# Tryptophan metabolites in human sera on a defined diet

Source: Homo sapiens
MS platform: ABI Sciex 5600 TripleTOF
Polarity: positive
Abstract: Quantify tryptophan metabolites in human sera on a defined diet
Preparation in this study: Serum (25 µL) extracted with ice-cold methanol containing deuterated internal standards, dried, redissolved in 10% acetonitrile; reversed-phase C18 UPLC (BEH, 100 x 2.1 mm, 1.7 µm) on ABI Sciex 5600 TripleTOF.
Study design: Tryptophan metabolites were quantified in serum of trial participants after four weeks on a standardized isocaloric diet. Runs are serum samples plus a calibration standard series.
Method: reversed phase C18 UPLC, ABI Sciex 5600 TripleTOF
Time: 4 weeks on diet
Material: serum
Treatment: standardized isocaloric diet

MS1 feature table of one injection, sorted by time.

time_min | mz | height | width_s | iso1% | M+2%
13.19 | 369.235 | 2.0e2 | 30 | - | -
13.19 | 351.256 | 2.0e2 | 16 | - | -
13.19 | 317.208 | 2.0e2 | 37 | - | -
13.19 | 444.849 | 1.7e2 | 9 | - | -
13.19 | 301.178 | 1.6e2 | 16 | - | -
13.19 | 341.353 | 1.4e2 | 21 | - | -
13.23 | 459.235 | 6.8e2 | 7 | - | -
13.23 | 497.404 | 5.9e2 | 25 | - | -
13.23 | 362.311 | 5.7e2 | 46 | - | -
13.23 | 322.310 | 4.8e2 | 14 | - | -
13.23 | 359.266 | 4.6e2 | 18 | - | -
13.23 | 282.278 | 4.3e2 | 9 | - | -
13.23 | 304.260 | 3.4e2 | 25 | - | -
13.23 | 277.210 | 3.1e2 | 21 | - | -
13.23 | 236.193 | 2.7e2 | 37 | - | -
13.23 | 331.227 | 2.7e2 | 21 | - | -
13.23 | 253.169 | 2.5e2 | 18 | - | -
13.23 | 377.314 | 2.4e2 | 18 | - | -
13.23 | 323.294 | 1.4e2 | 18 | - | -
13.26 | 438.353 | 6.8e2 | 14 | - | -
13.26 | 309.240 | 3.5e2 | 25 | - | -
13.26 | 433.383 | 2.7e2 | 14 | - | -
13.26 | 343.230 | 1.7e2 | 21 | - | -
13.26 | 457.381 | 1.3e2 | 18 | - | -
13.30 | 392.334 | 7.4e2 | 64 | - | -
13.30 | 437.302 | 6.0e2 | 14 | - | -
13.30 | 426.312 | 6.0e2 | 7 | - | -
13.30 | 478.387 | 4.3e2 | 30 | - | -
13.30 | 365.273 | 2.2e2 | 55 | - | -
13.30 | 291.228 | 1.7e2 | 32 | - | -
13.30 | 416.322 | 1.6e2 | 28 | - | -
13.30 | 251.191 | 1.6e2 | 32 | - | -
13.30 | 254.239 | 1.4e2 | 30 | - | -
13.30 | 363.224 | 1.4e2 | 30 | - | -
13.34 | 243.237 | 7.0e2 | 18 | - | -
13.34 | 125.107 | 6.3e2 | 14 | - | -
13.34 | 493.369 | 2.9e2 | 18 | - | -
13.34 | 452.294 | 2.7e2 | 9 | - | -
13.34 | 449.416 | 2.3e2 | 28 | - | -
13.34 | 341.346 | 2.1e2 | 23 | - | -
13.34 | 385.359 | 1.9e2 | 23 | - | -
13.38 | 271.293 | 6.2e2 | 30 | - | -
13.38 | 335.276 | 5.4e2 | 21 | - | -
13.38 | 318.229 | 5.0e2 | 11 | - | -
13.38 | 307.223 | 3.4e2 | 21 | 32 | -
13.38 | 445.385 | 2.8e2 | 16 | - | -
13.38 | 433.422 | 1.8e2 | 14 | - | -
13.38 | 373.319 | 1.7e2 | 23 | - | -
13.38 | 446.426 | 1.6e2 | 18 | - | -
13.38 | 451.436 | 1.2e2 | 23 | - | -
13.42 | 473.877 | 7.6e2 | 9 | - | -
13.42 | 298.308 | 7.5e2 | 9 | - | -
13.42 | 480.366 | 7.2e2 | 25 | 42 | -
13.42 | 476.856 | 7.1e2 | 11 | - | -
13.42 | 421.331 | 7.0e2 | 11 | 41 | -
13.42 | 172.150 | 6.5e2 | 16 | 20 | -
13.42 | 214.203 | 6.0e2 | 14 | - | -
13.42 | 155.121 | 5.1e2 | 18 | - | -
13.42 | 465.363 | 5.1e2 | 14 | - | -
13.42 | 495.894 | 4.9e2 | 9 | - | -
13.42 | 384.370 | 4.3e2 | 30 | - | -
13.42 | 400.320 | 3.0e2 | 44 | - | -
13.42 | 212.188 | 2.7e2 | 25 | - | -
13.42 | 255.260 | 2.0e2 | 16 | - | -
13.42 | 323.258 | 2.0e2 | 23 | - | -
13.42 | 349.325 | 1.4e2 | 14 | - | -
13.42 | 379.289 | 1.4e2 | 23 | - | -
13.46 | 276.263 | 3.9e2 | 18 | - | -
13.46 | 445.420 | 2.7e2 | 37 | - | -
13.46 | 351.260 | 1.9e2 | 14 | - | -
13.46 | 217.217 | 1.3e2 | 18 | - | -
13.49 | 366.341 | 7.2e2 | 14 | 34 | 19
13.49 | 277.247 | 6.5e2 | 25 | - | -
13.49 | 429.844 | 6.2e2 | 14 | 55 | -
13.49 | 407.828 | 5.2e2 | 9 | - | -
13.49 | 159.153 | 3.7e2 | 14 | - | -
13.49 | 327.252 | 2.0e2 | 9 | - | -
13.49 | 253.243 | 1.8e2 | 18 | - | -
13.49 | 449.305 | 1.7e2 | 11 | - | -
13.49 | 347.258 | 1.7e2 | 28 | - | -
13.49 | 325.276 | 1.2e2 | 34 | - | -
13.53 | 367.252 | 6.6e2 | 14 | - | -
13.53 | 447.400 | 5.6e2 | 23 | - | -
13.53 | 342.324 | 5.6e2 | 14 | - | -
13.53 | 344.355 | 5.5e2 | 16 | - | -
13.53 | 383.348 | 5.4e2 | 32 | - | -
13.53 | 455.429 | 5.4e2 | 21 | - | -
13.53 | 435.407 | 3.8e2 | 18 | - | -
13.53 | 432.443 | 3.8e2 | 55 | - | -
13.53 | 251.192 | 3.7e2 | 14 | - | -
13.53 | 289.285 | 3.7e2 | 14 | - | -
13.53 | 326.343 | 3.1e2 | 18 | - | -
13.53 | 211.133 | 2.9e2 | 14 | - | -
13.53 | 279.414 | 2.8e2 | 18 | - | -
13.53 | 362.318 | 2.5e2 | 14 | - | -
13.53 | 156.153 | 1.7e2 | 25 | - | -
13.53 | 151.162 | 1.7e2 | 23 | - | -
13.53 | 165.107 | 1.4e2 | 76 | - | -
13.53 | 272.295 | 1.4e2 | 21 | - | -
13.57 | 451.322 | 5.9e2 | 21 | - | -
13.57 | 293.244 | 5.6e2 | 9 | - | -
13.57 | 275.231 | 3.7e2 | 16 | - | -
13.57 | 179.197 | 3.4e2 | 16 | - | -
13.57 | 149.146 | 2.5e2 | 23 | - | -
13.57 | 184.188 | 2.4e2 | 32 | - | -
13.57 | 165.180 | 2.4e2 | 25 | - | -
13.57 | 142.136 | 2.1e2 | 53 | - | -
13.57 | 170.171 | 2.0e2 | 32 | - | -
13.57 | 210.207 | 1.7e2 | 21 | - | -
13.57 | 227.225 | 1.6e2 | 11 | - | -
13.57 | 182.172 | 1.6e2 | 23 | - | -
13.57 | 170.135 | 1.5e2 | 34 | - | -
13.57 | 137.145 | 1.4e2 | 21 | - | -
13.57 | 121.111 | 1.4e2 | 32 | - | -
13.61 | 317.263 | 6.4e2 | 14 | - | -
13.61 | 372.327 | 6.2e2 | 16 | - | -
13.61 | 489.416 | 5.1e2 | 21 | 26 | -
13.61 | 378.306 | 4.6e2 | 21 | - | -
13.61 | 441.348 | 4.5e2 | 16 | - | -
13.61 | 212.223 | 4.5e2 | 12 | - | -
13.61 | 385.355 | 3.2e2 | 11 | - | -
13.61 | 393.343 | 3.2e2 | 48 | - | -
13.61 | 299.293 | 2.9e2 | 23 | - | -
13.61 | 367.290 | 2.9e2 | 28 | - | -
13.61 | 381.324 | 2.7e2 | 16 | - | -
13.61 | 424.829 | 2.5e2 | 64 | - | -
13.61 | 467.430 | 2.5e2 | 34 | - | -
13.61 | 405.384 | 2.4e2 | 16 | - | -
13.61 | 405.312 | 2.2e2 | 32 | - | -
13.61 | 447.435 | 2.1e2 | 30 | - | -
13.61 | 305.246 | 1.6e2 | 16 | - | -
13.61 | 350.301 | 1.4e2 | 23 | - | -
13.61 | 351.341 | 1.1e2 | 9 | - | -
13.65 | 339.254 | 6.0e2 | 9 | - | -
13.65 | 340.325 | 4.6e2 | 34 | - | -
13.65 | 223.193 | 4.6e2 | 11 | - | -
13.65 | 449.341 | 4.3e2 | 9 | - | -
13.65 | 207.196 | 3.4e2 | 9 | - | -
13.65 | 255.224 | 3.2e2 | 39 | - | -
13.65 | 365.236 | 2.7e2 | 21 | - | -
13.65 | 338.312 | 2.5e2 | 16 | - | -
13.65 | 349.329 | 1.8e2 | 16 | - | -
13.65 | 385.317 | 1.6e2 | 37 | - | -
13.65 | 403.827 | 1.3e2 | 28 | - | -
13.69 | 361.316 | 6.1e2 | 30 | - | -
13.69 | 211.191 | 5.4e2 | 14 | - | -
13.69 | 494.890 | 4.6e2 | 14 | - | -
13.69 | 200.185 | 3.8e2 | 25 | - | -
13.69 | 469.891 | 3.8e2 | 11 | 56 | -
13.69 | 283.299 | 2.1e2 | 28 | - | -
13.69 | 439.865 | 2.0e2 | 9 | - | -
13.69 | 492.411 | 1.9e2 | 9 | - | -
13.69 | 383.340 | 1.7e2 | 16 | - | -
13.72 | 221.199 | 7.8e2 | 9 | - | -
13.72 | 250.205 | 7.0e2 | 11 | - | -
13.72 | 209.175 | 4.5e2 | 11 | - | -
13.72 | 266.202 | 4.2e2 | 11 | - | -
13.72 | 198.205 | 4.0e2 | 11 | - | -
13.72 | 193.178 | 3.9e2 | 14 | - | -
13.72 | 197.174 | 3.9e2 | 14 | - | -
13.72 | 397.359 | 3.8e2 | 21 | - | -
13.72 | 227.189 | 3.6e2 | 14 | - | -
13.72 | 175.165 | 3.2e2 | 11 | - | -
13.72 | 447.877 | 2.9e2 | 9 | - | -
13.72 | 425.860 | 2.7e2 | 11 | - | -
13.72 | 208.193 | 2.5e2 | 9 | - | -
13.72 | 161.148 | 2.4e2 | 28 | - | -
13.72 | 212.190 | 2.2e2 | 11 | - | -
13.72 | 191.162 | 2.2e2 | 9 | - | -
13.72 | 238.243 | 2.2e2 | 14 | - | -
13.72 | 203.186 | 2.1e2 | 60 | - | -
13.72 | 173.150 | 2.0e2 | 14 | - | -
13.72 | 163.164 | 2.0e2 | 60 | - | -
13.76 | 295.295 | 6.8e2 | 16 | - | -
13.76 | 257.256 | 6.0e2 | 9 | - | -
13.76 | 343.371 | 3.8e2 | 11 | - | -
13.76 | 279.411 | 3.6e2 | 18 | - | -
13.76 | 479.390 | 2.8e2 | 28 | - | -
13.76 | 424.335 | 2.7e2 | 25 | - | -
13.76 | 382.269 | 2.6e2 | 16 | - | -
13.76 | 395.328 | 2.3e2 | 18 | - | -
13.76 | 445.421 | 2.3e2 | 44 | - | -
13.76 | 189.183 | 2.2e2 | 30 | - | -
13.76 | 463.394 | 2.2e2 | 23 | - | -
13.76 | 345.313 | 2.1e2 | 16 | - | -
13.76 | 123.128 | 1.4e2 | 28 | - | -
13.80 | 186.167 | 6.6e2 | 14 | - | -
13.80 | 288.667 | 6.3e2 | 14 | - | -
13.80 | 291.681 | 4.9e2 | 11 | - | -
13.80 | 169.139 | 2.9e2 | 18 | - | -
13.84 | 415.368 | 4.9e2 | 14 | - | -
13.84 | 373.314 | 1.4e2 | 9 | - | -
13.88 | 155.121 | 7.2e2 | 12 | - | -
13.88 | 406.323 | 6.0e2 | 18 | 39 | -
13.88 | 255.259 | 5.3e2 | 14 | - | -
13.88 | 109.110 | 4.6e2 | 11 | - | -
13.88 | 170.134 | 4.5e2 | 9 | - | -
13.88 | 414.837 | 4.5e2 | 16 | - | -
13.88 | 412.322 | 3.1e2 | 23 | - | -
13.88 | 219.233 | 2.1e2 | 12 | - | -
